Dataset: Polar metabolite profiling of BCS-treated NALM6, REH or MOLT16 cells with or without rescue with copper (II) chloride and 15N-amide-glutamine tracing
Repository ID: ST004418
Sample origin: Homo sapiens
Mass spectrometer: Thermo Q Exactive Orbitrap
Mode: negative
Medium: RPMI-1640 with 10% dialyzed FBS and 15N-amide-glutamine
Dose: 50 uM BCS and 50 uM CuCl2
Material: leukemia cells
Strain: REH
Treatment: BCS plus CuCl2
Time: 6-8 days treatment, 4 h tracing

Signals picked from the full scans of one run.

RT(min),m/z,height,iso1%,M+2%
14.00,435.079,1.6e5,-,-
14.00,128.037,1.1e6,-,-
14.00,335.063,7.6e5,14,2
14.03,275.042,2.0e5,-,-
14.05,273.062,3.2e5,12,-
14.05,424.055,2.0e5,-,-
14.05,217.036,1.7e5,-,-
14.11,89.025,5.8e5,-,-
14.16,308.027,1.5e5,-,-
14.18,153.114,1.8e5,-,-
14.28,129.021,1.1e6,-,-
14.46,347.026,1.3e6,15,-
14.46,131.084,5.2e5,-,-
14.49,128.037,9.1e5,-,-
14.51,112.990,1.9e5,-,-
14.56,138.021,7.4e5,-,-
14.59,235.080,2.3e5,-,-
14.64,172.959,1.2e6,-,-
14.64,369.199,1.8e5,-,-
14.66,131.084,1.1e6,6,-
14.66,195.088,5.7e5,8,-
14.66,205.096,2.2e5,-,-
14.69,183.114,1.5e6,-,-
14.69,138.095,3.2e5,-,-
14.69,178.061,2.9e5,-,-
14.71,138.021,7.4e5,-,-
14.79,194.907,4.2e5,-,-
14.79,116.930,3.7e5,-,-
14.84,442.933,1.6e5,-,-
14.92,145.016,1.2e6,-,-
14.96,254.983,3.4e5,6,5
15.02,129.021,9.1e5,-,-
15.09,170.011,2.3e5,-,-
15.17,88.004,3.0e5,-,-
15.20,172.959,1.2e6,-,-
15.20,214.000,6.1e5,-,-
15.22,127.005,4.1e5,-,-
15.25,198.955,1.7e5,-,-
15.30,138.021,6.8e5,-,-
15.30,166.056,2.1e5,-,-
15.32,128.037,8.0e5,-,-
15.35,89.025,5.5e5,-,-
15.43,384.004,2.0e5,-,-
15.45,141.021,1.9e5,-,-
15.58,128.037,7.7e5,-,-
15.58,138.021,6.8e5,-,-
15.63,214.986,1.6e5,-,-
15.68,258.922,2.6e5,-,-
15.76,213.983,2.0e6,-,-
15.76,145.016,8.8e5,-,-
15.78,378.989,6.0e5,-,-
15.81,89.025,5.4e5,-,-
15.81,322.981,2.0e5,-,-
15.83,366.971,1.6e5,-,-
15.84,127.005,3.8e5,7,-
15.84,432.943,2.9e5,19,8
15.84,168.985,2.2e5,-,-
15.84,167.977,2.0e5,-,-
15.86,128.037,8.3e5,-,-
15.86,155.002,1.7e5,-,-
15.88,426.956,2.7e5,17,6
15.89,129.021,7.9e5,-,-
15.89,454.925,2.0e5,-,-
15.91,138.021,6.6e5,-,-
16.02,138.021,6.3e5,-,-
16.02,335.009,2.8e5,-,-
16.09,145.016,9.6e5,-,-
16.15,141.003,3.3e5,-,-
16.17,444.949,1.5e5,-,-
16.25,138.021,6.4e5,-,-
16.25,298.914,1.6e5,-,-
16.33,129.021,7.4e5,-,-
16.35,89.025,5.5e5,-,-
16.40,145.016,9.4e5,-,-
16.45,389.476,1.7e5,-,-
16.58,363.978,6.1e5,14,-
16.58,80.965,4.5e5,-,-
16.61,138.021,6.6e5,-,-
16.64,232.926,2.7e5,-,-
16.71,138.021,6.2e5,-,-
16.71,127.005,3.7e5,-,-
16.74,128.037,8.1e5,-,-
16.74,154.949,5.6e5,-,-
16.76,94.993,2.7e5,-,-
16.94,145.016,7.3e5,-,-
17.10,172.959,1.3e6,-,-
17.12,406.903,2.3e5,-,-
17.25,425.972,2.2e5,-,-
17.31,401.960,1.5e5,16,-
17.41,145.016,6.2e5,-,-
17.43,129.021,6.7e5,-,-
17.49,250.949,2.4e5,-,-
17.49,314.887,1.9e5,-,-
17.54,94.993,3.2e5,-,-
17.77,128.037,7.4e5,-,-
17.82,328.926,3.4e5,-,-
17.90,128.037,7.3e5,-,-
17.93,129.021,6.3e5,-,-
18.03,89.025,5.1e5,3,-
18.05,138.021,6.1e5,-,-
18.13,172.972,1.8e5,-,-
18.34,129.021,5.7e5,-,-
18.36,254.920,1.6e5,-,-
18.41,180.960,1.6e5,17,-
18.54,138.021,5.5e5,-,-
18.59,365.993,3.2e5,-,-
18.60,204.914,1.7e5,-,-
18.60,246.931,1.5e5,-,-
18.64,244.907,2.0e5,-,-
18.75,127.005,3.3e5,-,-
18.77,138.021,6.6e5,-,-
18.77,80.965,5.0e5,-,-
18.82,803.071,1.9e5,-,-
18.85,979.343,2.5e5,-,-
18.85,200.959,1.8e5,-,-
18.85,188.948,1.5e5,-,-
18.87,162.954,4.7e5,-,-
18.90,873.713,2.0e5,-,-
18.90,156.014,1.8e5,-,-
18.92,162.954,7.3e5,-,-
18.92,966.011,3.4e5,-,-
18.92,228.917,2.5e5,-,-
18.92,219.969,1.6e5,-,-
18.95,115.078,2.4e5,-,-
18.95,527.831,2.0e5,-,-
18.95,102.991,1.6e5,-,-
18.97,162.967,7.5e5,-,-
18.97,163.016,3.6e5,-,-
18.97,188.930,3.5e5,-,-
18.97,244.964,3.0e5,-,-
18.97,248.896,2.9e5,-,-
18.97,243.980,2.8e5,-,-
18.97,140.935,2.5e5,-,-
18.97,838.725,2.1e5,-,-
18.97,803.404,2.0e5,-,-
18.97,199.172,1.8e5,-,-
18.97,76.200,1.6e5,-,-
18.99,392.855,5.4e5,-,-
18.99,204.972,2.2e6,-,-
18.99,825.228,6.2e5,-,-
18.99,898.206,3.8e5,-,-
18.99,984.174,2.9e5,-,-
18.99,653.796,2.6e5,-,-
18.99,440.829,2.6e5,-,-
18.99,620.813,2.3e5,-,-
18.99,100.002,2.1e5,-,-
18.99,628.829,1.9e5,-,-
18.99,70.313,1.8e5,-,-
18.99,146.988,1.7e5,-,-
18.99,485.855,1.6e5,-,-
19.01,683.440,7.7e5,-,-
19.02,203.987,1.8e6,-,-
19.02,838.057,9.1e5,-,-
19.02,931.694,9.0e5,-,-
19.02,180.927,8.8e5,-,-
19.02,228.923,8.3e5,-,-
19.02,352.863,6.2e5,-,-
19.02,739.761,6.0e5,-,-
19.02,845.225,5.3e5,-,-
19.02,760.753,5.0e5,-,-
19.02,334.880,4.8e5,-,-
19.02,228.917,3.9e5,-,-
19.02,188.949,3.6e5,-,-
19.02,683.775,3.5e5,-,-
19.02,165.975,2.7e5,-,-
19.02,225.969,2.4e5,-,-
19.02,288.888,2.3e5,-,-
19.02,73.978,1.8e5,-,-
19.02,182.006,1.8e5,-,-
19.02,335.062,1.7e5,-,-
19.02,400.826,1.6e5,-,-
19.02,387.879,1.6e5,-,-
19.02,641.777,1.6e5,-,-
19.04,348.888,1.9e6,-,-
19.04,897.705,1.7e6,-,-
19.04,189.944,1.6e6,-,-
19.04,164.965,1.5e6,-,-
19.04,507.836,1.5e6,-,-
19.04,296.908,1.4e6,-,-
19.04,295.406,1.2e6,-,-
19.04,442.865,1.0e6,-,-
19.04,228.921,9.7e5,-,-
19.04,547.829,8.6e5,55,-
19.04,246.898,8.5e5,-,-
19.04,895.369,8.0e5,-,-
19.04,190.945,7.9e5,-,-
19.04,286.891,7.4e5,-,-
19.04,400.841,6.5e5,-,-
19.04,772.746,5.8e5,-,-
19.04,294.887,5.5e5,-,-
19.04,167.962,5.1e5,-,-
19.04,163.016,4.7e5,-,-
19.04,124.003,4.4e5,-,-
19.04,860.382,4.0e5,-,-
19.04,458.828,3.6e5,-,-
19.04,468.856,3.6e5,-,-
19.04,79.865,3.4e5,-,-
19.04,122.964,3.4e5,-,-
19.04,767.747,3.3e5,-,-
19.04,266.930,2.9e5,-,-
